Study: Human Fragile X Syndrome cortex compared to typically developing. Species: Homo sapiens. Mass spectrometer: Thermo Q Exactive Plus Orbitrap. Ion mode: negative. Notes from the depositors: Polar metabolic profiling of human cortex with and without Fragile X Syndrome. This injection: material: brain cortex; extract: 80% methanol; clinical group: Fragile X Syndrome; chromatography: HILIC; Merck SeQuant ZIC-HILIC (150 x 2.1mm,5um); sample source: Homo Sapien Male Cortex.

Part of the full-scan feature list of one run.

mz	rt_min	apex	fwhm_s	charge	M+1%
587.308	1.86	5.4e4	10	-	-
287.056	1.86	5.0e4	13	-	-
149.009	1.86	5.0e4	12	-	-
250.116	1.86	3.8e4	6	-	-
229.144	1.86	3.1e4	22	-	-
409.236	1.86	1.6e5	25	1	25
406.148	1.86	5.6e4	12	-	-
435.252	1.88	8.5e4	29	1	24
81.375	1.88	8.2e4	9	-	-
564.250	1.88	7.3e4	13	1	33
258.117	1.88	6.9e4	10	-	-
80.300	1.88	6.4e4	10	-	-
80.263	1.88	5.9e4	9	-	-
727.694	1.88	5.4e4	7	-	-
210.078	1.88	4.9e4	12	-	-
164.115	1.88	4.9e4	16	-	-
721.681	1.88	4.9e4	6	-	-
353.234	1.89	1.0e5	16	1	21
383.208	1.89	4.3e4	20	-	-
315.138	1.89	3.3e4	15	-	-
259.112	1.91	2.2e5	8	1	14
369.228	1.91	1.0e5	16	1	24
329.234	1.91	1.0e5	12	1	24
202.090	1.91	7.5e4	7	-	-
225.124	1.91	7.2e4	8	-	-
799.963	1.91	5.3e4	12	-	-
313.123	1.91	3.9e4	12	-	-
221.081	1.91	3.8e4	7	-	-
273.135	1.91	3.7e4	10	-	-
260.096	1.91	3.6e4	9	-	-
315.175	1.91	3.1e4	10	-	-
345.098	1.91	4.3e4	16	-	-
331.083	1.93	2.3e5	10	1	19
353.161	1.93	1.1e5	9	-	-
155.107	1.93	7.8e4	19	-	-
724.026	1.93	7.4e4	9	-	-
199.043	1.93	5.4e4	7	-	-
301.159	1.93	5.1e4	9	-	-
189.131	1.93	4.1e4	12	-	-
93.016	1.93	3.9e4	9	-	-
115.039	1.93	3.9e4	9	-	-
167.057	1.93	3.6e4	6	-	-
138.019	1.93	3.3e4	9	-	-
340.626	1.93	3.1e4	9	-	-
148.051	1.95	2.1e5	22	-	-
107.043	1.95	1.8e5	22	-	-
150.066	1.95	1.6e5	36	-	-
557.329	1.95	1.3e5	29	1	23
110.035	1.95	1.0e5	12	-	-
138.066	1.95	8.9e4	12	-	-
95.024	1.95	7.5e4	12	-	-
328.213	1.95	6.7e4	9	-	-
185.117	1.95	6.6e4	27	-	-
686.352	1.95	6.4e4	7	1	31
127.112	1.95	5.4e4	6	-	-
177.091	1.95	4.6e4	9	-	-
361.166	1.95	3.8e4	9	-	-
448.307	1.95	3.5e4	13	-	-
224.062	1.95	3.1e4	6	-	-
337.123	1.96	1.6e5	9	1	16
445.213	1.96	1.2e5	9	1	23
437.171	1.96	1.1e5	7	1	20
410.152	1.96	4.8e4	9	-	-
270.081	1.96	4.5e4	7	-	-
682.259	1.96	4.0e4	13	-	-
366.134	1.96	3.8e4	6	-	-
314.144	1.96	3.5e4	17	-	-
672.336	1.96	3.0e4	6	-	-
393.229	1.98	4.6e4	20	-	-
125.096	1.98	4.5e4	10	-	-
287.612	1.98	4.0e4	13	-	-
343.132	1.98	3.4e4	9	-	-
169.086	1.98	3.3e4	9	-	-
406.199	1.98	3.4e4	9	-	-
121.051	2.00	2.1e5	22	-	-
171.067	2.00	2.0e5	38	-	-
562.190	2.00	2.0e5	4	1	25
134.035	2.00	2.0e5	22	-	-
105.045	2.00	1.9e5	39	-	-
159.067	2.00	1.7e5	20	-	-
136.051	2.00	1.6e5	22	-	-
82.040	2.00	1.4e5	9	-	-
124.050	2.00	1.2e5	7	-	-
186.078	2.00	1.1e5	30	-	-
81.044	2.00	1.0e5	29	-	-
108.019	2.00	7.9e4	17	-	-
137.035	2.00	6.2e4	7	-	-
96.055	2.00	6.0e4	7	-	-
110.999	2.00	5.5e4	12	-	-
135.055	2.00	5.2e4	7	-	-
137.060	2.00	4.2e4	10	-	-
331.192	2.00	3.0e4	10	-	-
633.228	2.00	3.0e4	4	-	-
328.224	2.01	3.4e4	9	-	-
107.049	2.03	2.6e5	13	-	-
79.781	2.03	1.8e5	9	-	-
79.744	2.03	1.7e5	9	-	-
246.080	2.03	1.1e5	6	-	-
141.091	2.03	9.9e4	13	-	-
168.102	2.03	8.3e4	6	-	-
360.160	2.03	6.9e4	7	-	-
86.023	2.03	6.8e4	17	-	-
289.617	2.03	5.2e4	4	-	-
237.089	2.03	4.3e4	6	-	-
228.089	2.03	4.1e4	3	-	-
225.007	2.03	3.7e4	6	-	-
283.166	2.03	3.2e4	4	-	-
263.628	2.03	2.2e5	6	2	23
340.224	2.03	6.0e4	7	-	-
667.274	2.03	3.9e4	13	-	-
424.155	2.03	3.7e4	6	-	-
262.620	2.03	3.6e4	9	-	-
616.253	2.03	3.2e4	14	-	-
79.818	2.05	3.2e5	6	-	-
735.708	2.05	3.1e5	7	3	114
723.695	2.05	2.8e5	7	3	85
78.743	2.05	2.7e5	6	-	-
78.706	2.05	2.4e5	6	-	-
625.038	2.05	2.4e5	4	2	60
718.093	2.05	2.1e5	4	-	-
159.102	2.05	2.0e5	9	-	-
745.052	2.05	1.9e5	6	3	153
228.160	2.05	1.9e5	4	-	-
628.303	2.05	1.3e5	4	2	82
177.055	2.05	1.2e5	9	-	-
740.715	2.05	1.2e5	6	-	-
718.081	2.05	1.0e5	6	-	-
127.075	2.05	9.1e4	7	-	-
699.006	2.05	8.8e4	5	3	127
515.271	2.05	8.2e4	6	-	-
173.117	2.05	8.0e4	17	-	-
149.060	2.05	7.7e4	9	-	-
528.264	2.05	6.5e4	6	-	-
227.129	2.05	6.5e4	17	-	-
245.096	2.05	6.4e4	7	-	-
201.113	2.05	5.7e4	17	-	-
333.149	2.05	5.3e4	4	-	-
269.151	2.05	5.3e4	6	-	-
279.081	2.05	4.3e4	6	-	-
603.280	2.05	3.9e4	6	-	-
251.083	2.05	3.8e4	9	-	-
427.219	2.05	2.7e5	4	1	20
261.128	2.05	2.1e5	5	-	-
471.245	2.05	2.1e5	6	-	-
624.788	2.05	2.0e5	4	2	83
464.302	2.05	1.5e5	5	1	30
238.127	2.05	1.3e5	7	-	-
550.285	2.05	1.2e5	6	3	74
451.166	2.05	1.2e5	4	1	26
301.121	2.05	8.9e4	6	-	-
255.135	2.05	8.3e4	6	-	-
538.269	2.05	8.2e4	4	-	-
385.223	2.05	7.8e4	7	1	30
538.018	2.05	7.7e4	3	2	88
555.253	2.05	7.7e4	5	-	-
540.941	2.05	7.6e4	6	3	60
390.170	2.05	6.5e4	6	-	-
632.248	2.05	6.4e4	10	-	-
361.093	2.05	6.4e4	7	-	-
334.177	2.05	5.2e4	6	-	-
326.209	2.05	5.1e4	7	-	-
409.223	2.05	5.0e4	9	-	-
683.268	2.05	5.0e4	7	-	-
682.309	2.05	4.3e4	6	-	-
329.117	2.05	4.1e4	6	-	-
431.229	2.05	3.8e4	6	-	-
639.308	2.05	3.5e4	6	-	-
369.156	2.05	3.4e4	7	-	-
425.218	2.05	3.1e4	6	-	-
257.139	2.05	2.9e4	19	-	-
328.123	2.05	2.9e4	14	-	-
273.146	2.07	2.6e5	4	1	16
618.051	2.07	2.5e5	4	2	45
617.800	2.07	2.3e5	4	2	87
806.050	2.07	2.3e5	4	-	-
816.063	2.07	2.2e5	4	-	-
558.260	2.07	2.2e5	4	2	53
330.204	2.07	2.0e5	6	1	17
300.193	2.07	1.9e5	6	1	18
157.086	2.07	1.8e5	14	-	-
218.082	2.07	1.8e5	6	-	-
485.237	2.07	1.6e5	4	-	-
218.045	2.07	1.6e5	6	-	-
330.149	2.07	1.6e5	4	-	-
581.184	2.07	1.5e5	5	1	29
637.972	2.07	1.4e5	6	3	115
628.553	2.07	1.4e5	4	2	49
154.086	2.07	1.3e5	10	-	-
485.487	2.07	1.1e5	6	-	-
145.086	2.07	1.0e5	9	-	-
182.045	2.07	9.8e4	16	-	-
825.931	2.07	9.7e4	6	2	66
80.783	2.07	9.3e4	6	-	-
530.280	2.07	8.5e4	6	-	-
306.077	2.07	8.4e4	7	-	-
296.617	2.07	8.3e4	6	-	-
273.092	2.07	8.2e4	6	-	-
241.108	2.07	7.3e4	6	-	-
243.160	2.07	5.9e4	3	-	-
245.139	2.07	5.6e4	4	-	-
610.287	2.07	5.6e4	3	-	-
362.173	2.07	5.2e4	4	-	-
387.239	2.07	4.9e4	4	-	-
299.161	2.07	4.9e4	7	-	-
241.144	2.07	4.8e4	6	-	-
243.124	2.07	4.6e4	9	-	-
547.053	2.07	4.5e4	3	-	-
283.155	2.07	4.3e4	6	-	-
517.233	2.07	4.1e4	4	-	-
648.243	2.07	4.1e4	7	-	-
364.188	2.07	4.1e4	7	-	-
225.113	2.07	4.1e4	6	-	-
397.246	2.07	3.6e4	6	-	-
241.084	2.07	3.6e4	3	-	-
330.139	2.07	3.5e4	6	-	-
272.096	2.07	3.5e4	4	-	-
293.151	2.08	2.3e5	13	1	19
247.112	2.08	1.6e5	9	-	-
558.009	2.08	1.6e5	6	2	83
243.135	2.08	1.6e5	4	-	-
286.177	2.08	1.5e5	7	1	13
259.130	2.08	1.4e5	5	-	-
531.249	2.08	1.2e5	4	-	-
241.119	2.08	1.2e5	7	-	-
435.138	2.08	1.0e5	4	1	22
366.215	2.08	7.6e4	7	-	-
460.176	2.08	7.0e4	4	-	-
227.140	2.08	6.9e4	6	-	-
289.141	2.08	6.7e4	7	-	-
551.002	2.08	6.4e4	4	-	-
261.135	2.08	5.4e4	4	-	-
668.296	2.08	5.3e4	6	-	-
357.215	2.08	5.2e4	6	-	-
478.228	2.08	4.6e4	6	-	-
315.182	2.08	4.1e4	6	-	-
479.301	2.08	3.9e4	8	-	-
511.288	2.08	3.9e4	4	-	-
427.256	2.08	3.6e4	7	-	-
281.151	2.08	3.4e4	4	-	-
589.272	2.08	3.3e4	4	-	-
303.156	2.08	3.3e4	6	-	-
239.104	2.08	3.3e4	10	-	-
401.218	2.08	3.0e4	7	-	-
971.479	2.10	1.5e5	6	2	119
295.140	2.10	1.2e5	6	-	-
432.181	2.10	1.0e5	6	-	-
215.140	2.10	9.3e4	25	-	-
316.188	2.10	7.2e4	9	-	-
350.172	2.10	6.2e4	5	-	-
739.233	2.10	5.3e4	6	-	-
466.166	2.10	3.9e4	7	-	-
327.136	2.10	3.0e4	7	-	-
330.167	2.10	5.2e4	7	-	-
441.198	2.10	3.7e4	7	-	-
581.229	2.10	3.4e4	6	-	-
184.097	2.12	1.5e5	15	-	-
150.066	2.12	8.9e4	9	-	-
485.223	2.12	3.8e4	6	-	-
835.534	2.12	3.2e4	9	-	-
217.065	2.15	6.9e4	19	-	-
131.035	2.17	1.3e5	7	-	-
198.078	2.17	5.0e4	7	-	-
173.046	2.17	3.7e4	6	-	-
183.067	2.17	3.6e4	6	-	-
734.914	2.17	3.3e4	9	-	-
216.089	2.17	3.2e4	6	-	-
78.958	2.17	3.0e4	12	-	-
919.990	2.19	3.8e4	9	-	-
155.070	2.19	3.6e4	19	-	-
850.470	2.22	5.5e4	19	-	-
834.530	2.22	3.9e4	20	-	-
735.416	2.22	3.6e4	17	-	-
213.143	2.22	3.1e4	35	-	-
121.028	2.24	2.4e5	6	-	-
123.901	2.24	4.9e4	29	-	-
140.071	2.24	3.3e4	29	-	-
328.188	2.25	4.7e4	32	1	19
220.064	2.27	1.8e5	26	-	-
135.044	2.27	5.7e4	29	-	-
942.987	2.27	3.6e4	19	-	-
170.118	2.27	3.0e4	22	-	-
131.035	2.29	1.6e5	4	-	-
203.001	2.32	1.5e5	16	-	-
180.033	2.32	3.6e4	26	-	-
213.963	2.34	1.7e5	17	-	-
199.006	2.34	4.6e4	20	-	-
156.066	2.34	3.4e4	16	-	-
145.061	2.34	3.3e4	20	-	-
122.032	2.34	3.3e4	29	-	-
196.010	2.36	5.7e4	19	-	-
134.006	2.39	1.2e5	26	-	-
162.957	2.39	3.9e4	20	-	-
152.042	2.39	3.2e4	17	-	-
942.486	2.39	3.0e4	22	-	-
138.019	2.41	6.6e4	32	-	-
91.039	2.41	3.4e4	61	-	-
136.016	2.44	1.5e5	19	-	-
150.055	2.44	8.0e4	23	-	-
96.055	2.44	5.1e4	7	-	-
162.078	2.44	3.6e4	7	-	-
158.071	2.44	3.2e4	6	-	-
152.046	2.44	3.1e4	6	-	-
118.050	2.44	3.0e4	7	-	-
131.070	2.46	1.3e5	44	-	-
155.107	2.46	3.1e4	20	-	-
130.050	2.46	3.1e4	51	-	-
264.107	2.49	5.3e4	62	-	-
103.557	2.49	3.8e4	17	-	-
719.366	2.49	3.7e4	6	-	-
732.367	2.49	3.4e4	6	-	-
188.092	2.51	1.3e5	55	-	-
836.454	2.51	4.1e4	17	2	53
175.115	2.51	3.9e4	54	-	-
786.952	2.51	3.3e4	19	-	-
118.040	2.53	2.1e5	13	-	-
851.473	2.53	3.3e4	13	-	-
132.019	2.53	3.0e4	7	-	-
74.989	2.56	4.1e4	29	-	-
103.502	2.56	3.4e4	12	-	-
220.146	2.58	4.6e4	32	-	-
142.040	2.58	3.8e4	10	-	-
199.097	2.58	3.5e4	78	-	-
204.124	2.61	4.2e4	30	-	-
131.090	2.61	3.6e4	25	-	-
181.050	2.63	7.5e4	19	-	-
176.046	2.66	3.5e4	10	-	-
137.060	2.66	3.5e4	30	-	-
148.062	2.66	3.5e4	10	-	-
169.061	2.66	2.9e4	9	-	-
108.044	2.66	2.9e4	19	-	-
772.434	2.68	4.3e4	13	-	-
110.024	2.68	3.4e4	20	-	-
155.107	2.68	3.3e4	20	-	-
179.054	2.68	3.0e4	20	-	-
135.944	2.73	4.8e4	68	-	-
148.039	2.73	4.7e4	19	-	-
380.147	2.75	3.4e4	78	-	-
177.041	2.78	3.6e4	7	-	-
147.030	2.78	3.3e4	12	-	-
135.019	2.78	3.3e4	19	-	-
130.040	2.80	2.6e5	22	1	11
186.113	2.80	9.7e4	68	-	-
194.905	2.80	9.0e4	106	-	-
138.030	2.80	4.8e4	10	-	-
199.073	2.80	4.5e4	13	-	-
178.061	2.80	4.4e4	7	-	-
732.366	2.80	4.0e4	10	-	-
490.412	2.80	3.7e4	85	-	-
188.057	2.80	3.6e4	22	-	-
176.046	2.80	3.2e4	9	-	-
103.501	2.80	3.1e4	13	-	-
169.051	2.80	3.1e4	14	-	-
203.057	2.80	3.1e4	7	-	-
215.093	2.80	3.0e4	30	-	-
188.986	2.82	9.2e4	12	-	-
160.062	2.82	4.1e4	22	-	-
94.003	2.82	3.8e4	9	-	-
100.984	2.82	3.0e4	58	-	-
152.046	2.85	4.3e4	23	-	-
126.055	2.85	3.8e4	7	-	-
139.006	2.85	3.1e4	23	-	-
77.968	2.87	3.5e4	77	-	-
727.706	2.87	3.1e4	10	-	-
101.060	2.90	1.5e5	59	-	-
202.054	2.90	3.7e4	54	-	-
189.038	2.90	3.3e4	17	-	-
148.043	2.92	1.1e5	58	-	-
98.948	2.92	6.0e4	12	-	-
134.060	2.92	3.0e4	10	-	-
316.151	2.94	3.1e4	56	-	-
175.062	2.97	1.7e5	16	-	-
276.001	2.97	1.0e5	16	1	7
174.066	2.97	6.7e4	16	-	-
134.089	2.97	6.7e4	23	-	-
142.040	2.97	4.8e4	16	-	-
172.051	2.97	3.6e4	16	-	-
159.067	2.99	3.1e5	16	-	-
107.043	2.99	2.9e5	16	-	-
186.078	2.99	2.9e5	16	-	-
150.066	2.99	2.7e5	16	1	12
122.035	2.99	2.7e5	16	-	-
147.067	2.99	2.7e5	16	-	-
82.040	2.99	2.6e5	16	-	-
124.050	2.99	2.6e5	16	-	-
110.035	2.99	2.2e5	12	-	-
81.044	2.99	2.2e5	17	-	-
189.077	2.99	2.0e5	13	-	-
162.066	2.99	1.9e5	16	-	-
198.078	2.99	1.7e5	13	-	-
144.056	2.99	1.7e5	40	-	-
172.062	2.99	1.6e5	13	-	-
125.034	2.99	1.5e5	33	-	-
96.055	2.99	1.4e5	13	-	-
86.023	2.99	1.4e5	32	-	-
93.008	2.99	1.4e5	19	-	-
108.055	2.99	1.3e5	16	-	-
213.089	2.99	1.3e5	17	-	-
95.024	2.99	1.2e5	17	-	-
187.062	2.99	1.2e5	16	-	-
190.073	2.99	1.0e5	13	-	-
